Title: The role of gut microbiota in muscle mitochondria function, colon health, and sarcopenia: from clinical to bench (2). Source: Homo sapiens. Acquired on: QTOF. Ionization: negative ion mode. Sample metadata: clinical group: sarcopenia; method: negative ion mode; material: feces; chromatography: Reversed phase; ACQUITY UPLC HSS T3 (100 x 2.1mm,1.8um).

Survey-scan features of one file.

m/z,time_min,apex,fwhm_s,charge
453.280,8.48,4.5e2,3,-
361.214,8.49,1.2e3,3,-
433.330,8.49,7.9e2,4,-
507.277,8.49,6.1e2,6,-
363.211,8.49,4.3e2,2,-
198.907,8.49,3.4e2,14,-
453.231,8.49,4.2e2,9,-
512.320,8.49,3.9e2,2,-
284.931,8.49,2.7e2,5,-
513.324,8.51,7.2e2,11,-
170.887,8.51,5.5e2,15,-
243.790,8.52,4.1e2,10,-
102.924,8.53,3.9e2,30,-
241.180,8.54,9.2e2,23,-
414.248,8.54,9.0e2,3,-
411.273,8.54,8.4e2,4,-
199.902,8.54,3.5e2,21,-
143.868,8.54,2.6e2,3,-
387.229,8.55,6.8e2,4,-
499.308,8.59,4.2e2,6,-
216.880,8.59,7.2e2,18,-
160.936,8.60,4.0e2,12,-
216.853,8.61,3.3e2,8,-
225.926,8.62,1.1e3,15,-
192.958,8.62,5.8e2,34,-
479.245,8.62,5.6e2,6,-
415.280,8.62,5.2e2,5,-
460.282,8.62,3.6e2,2,-
119.947,8.62,3.4e2,14,-
221.842,8.62,3.3e2,14,-
523.308,8.62,3.2e2,9,-
241.793,8.63,5.9e2,17,-
201.905,8.63,4.0e2,12,-
523.360,8.63,3.5e2,4,-
271.227,8.64,4.6e2,4,-
218.876,8.64,5.2e2,17,-
514.336,8.64,3.9e2,2,-
500.912,8.65,2.9e2,16,-
60.988,8.67,3.8e2,27,-
251.237,8.68,9.6e2,5,-
927.541,8.68,5.0e2,3,-
472.253,8.68,4.0e2,2,-
437.162,8.68,3.3e2,3,-
534.280,8.69,6.0e2,3,-
510.235,8.69,5.6e2,4,-
556.347,8.69,5.1e2,25,-
550.244,8.69,4.0e2,3,-
770.861,8.70,3.3e2,24,-
540.350,8.70,2.9e2,6,-
592.194,8.71,3.4e2,4,-
201.905,8.71,2.6e2,3,-
549.288,8.72,5.8e2,6,-
170.888,8.72,3.9e2,10,-
197.190,8.73,3.7e2,34,-
201.025,8.75,7.4e2,39,-
479.336,8.75,5.5e2,22,-
497.292,8.75,4.5e2,13,-
141.016,8.76,9.9e2,53,-
482.264,8.76,2.5e2,4,-
530.300,8.77,1.0e3,4,-
429.240,8.77,5.5e2,6,-
532.297,8.77,4.3e2,2,-
612.258,8.78,7.4e2,4,1
409.343,8.78,3.6e2,2,-
450.101,8.78,3.1e2,2,-
311.222,8.79,9.2e2,8,-
480.308,8.79,6.5e2,4,-
197.906,8.79,1.0e3,42,-
481.261,8.79,8.5e2,7,-
513.326,8.79,5.6e2,9,-
211.946,8.79,3.2e2,4,-
433.272,8.82,4.3e2,2,-
457.315,8.82,3.7e2,3,-
460.289,8.82,2.9e2,2,-
280.236,8.83,5.4e2,6,-
284.931,8.83,3.7e2,25,-
210.949,8.83,3.6e2,15,-
204.971,8.84,3.0e2,3,-
251.201,8.87,6.6e2,6,-
313.237,8.88,7.4e2,4,-
195.933,8.88,3.1e2,7,-
237.222,8.89,1.0e3,7,-
295.227,8.89,6.7e2,3,-
505.351,8.89,3.3e2,12,-
255.196,8.90,6.0e2,56,-
114.949,8.90,3.6e2,18,-
241.793,8.91,4.4e2,31,-
495.277,8.91,3.8e2,8,-
199.902,8.93,2.4e2,8,-
211.946,8.94,3.9e2,7,-
119.947,8.94,3.4e2,12,-
500.912,8.96,3.3e2,7,-
243.790,8.96,2.6e2,5,-
355.263,8.99,7.4e2,13,-
60.988,8.99,3.4e2,10,-
138.019,9.01,3.7e2,7,-
536.207,9.03,4.8e2,4,-
160.935,9.03,4.6e2,12,-
395.279,9.06,4.6e2,2,-
786.838,9.06,2.7e2,8,-
466.292,9.07,9.1e2,6,-
269.212,9.07,6.5e2,6,-
580.359,9.08,5.0e2,4,-
101.925,9.08,4.2e2,11,-
583.334,9.08,3.6e2,3,-
102.924,9.08,3.0e2,3,-
429.295,9.09,4.0e2,5,-
477.320,9.09,3.5e2,23,-
204.970,9.11,4.9e2,19,-
212.910,9.11,3.4e2,12,-
160.936,9.12,3.7e2,6,-
551.301,9.12,2.9e2,3,-
500.912,9.13,3.2e2,3,-
143.991,9.13,2.8e2,5,-
323.218,9.13,2.7e2,3,-
474.269,9.17,6.5e2,3,-
539.340,9.17,4.0e2,6,-
455.299,9.18,3.2e2,2,-
211.170,9.18,2.9e2,5,-
500.911,9.18,3.2e2,6,-
333.264,9.19,5.4e2,2,-
101.002,9.20,4.6e2,52,-
102.924,9.20,2.6e2,4,-
482.251,9.21,2.7e2,4,-
146.966,9.22,1.3e3,79,-
201.906,9.22,5.5e2,56,-
218.876,9.22,2.5e2,3,-
293.248,9.24,1.2e3,7,1
466.292,9.24,5.6e2,3,-
251.237,9.24,4.8e2,5,-
313.237,9.26,1.2e3,4,-
457.292,9.26,6.2e2,5,-
460.266,9.27,9.4e2,4,-
435.309,9.27,8.1e2,4,-
475.213,9.27,3.4e2,2,-
321.219,9.28,1.2e3,4,-
661.539,9.28,6.6e2,3,-
433.247,9.28,5.3e2,3,-
323.217,9.28,5.0e2,3,-
331.190,9.28,9.6e2,4,-
471.277,9.28,5.0e2,3,-
82.954,9.28,3.7e2,18,-
138.891,9.28,2.5e2,4,-
549.287,9.29,5.6e2,5,-
216.880,9.29,2.6e2,4,-
768.861,9.31,3.7e2,70,-
379.208,9.32,2.7e2,3,-
174.966,9.33,2.8e2,3,-
328.212,9.33,2.8e2,2,-
571.334,9.34,8.3e2,5,-
212.910,9.34,3.8e2,11,-
569.363,9.34,3.3e2,2,-
197.907,9.34,3.2e2,8,-
160.936,9.35,3.0e2,6,-
626.273,9.36,4.8e2,5,-
269.211,9.36,3.9e2,9,-
271.227,9.37,9.0e2,34,-
568.359,9.37,8.0e2,5,-
471.345,9.37,4.5e2,2,-
544.315,9.37,4.3e2,3,-
500.912,9.38,3.5e2,13,-
239.066,9.38,2.9e2,5,-
456.258,9.40,5.2e2,8,-
429.240,9.40,5.0e2,8,-
164.836,9.40,3.2e2,2,-
507.367,9.41,3.4e2,11,-
479.335,9.42,4.8e2,28,-
201.025,9.44,3.9e2,16,-
351.253,9.45,4.2e2,3,-
243.196,9.46,5.1e2,3,-
103.977,9.47,8.0e2,91,-
160.936,9.47,3.1e2,4,-
197.906,9.51,3.5e2,4,-
612.893,9.53,3.0e2,3,-
481.351,9.55,2.6e2,3,-
554.316,9.57,9.1e2,3,-
527.298,9.57,4.9e2,2,-
119.947,9.58,4.2e2,12,-
371.278,9.58,4.5e2,3,-
500.913,9.58,3.0e2,3,-
213.186,9.59,1.2e3,24,-
269.211,9.60,3.9e2,7,-
363.230,9.62,7.9e2,3,-
249.186,9.62,3.9e2,3,-
347.279,9.64,8.3e2,3,-
253.794,9.66,4.8e2,6,-
227.201,9.67,5.9e2,13,-
295.227,9.68,5.9e2,6,-
538.321,9.68,3.6e2,7,-
359.280,9.69,6.3e2,3,-
620.285,9.69,6.3e2,9,-
321.242,9.70,5.8e2,2,-
770.861,9.72,3.6e2,52,-
433.247,9.72,6.4e2,5,-
342.228,9.72,4.7e2,8,-
507.367,9.72,3.2e2,4,-
82.954,9.73,2.6e2,8,-
773.566,9.74,1.0e3,3,1
101.925,9.74,6.1e2,45,-
463.181,9.74,3.9e2,2,-
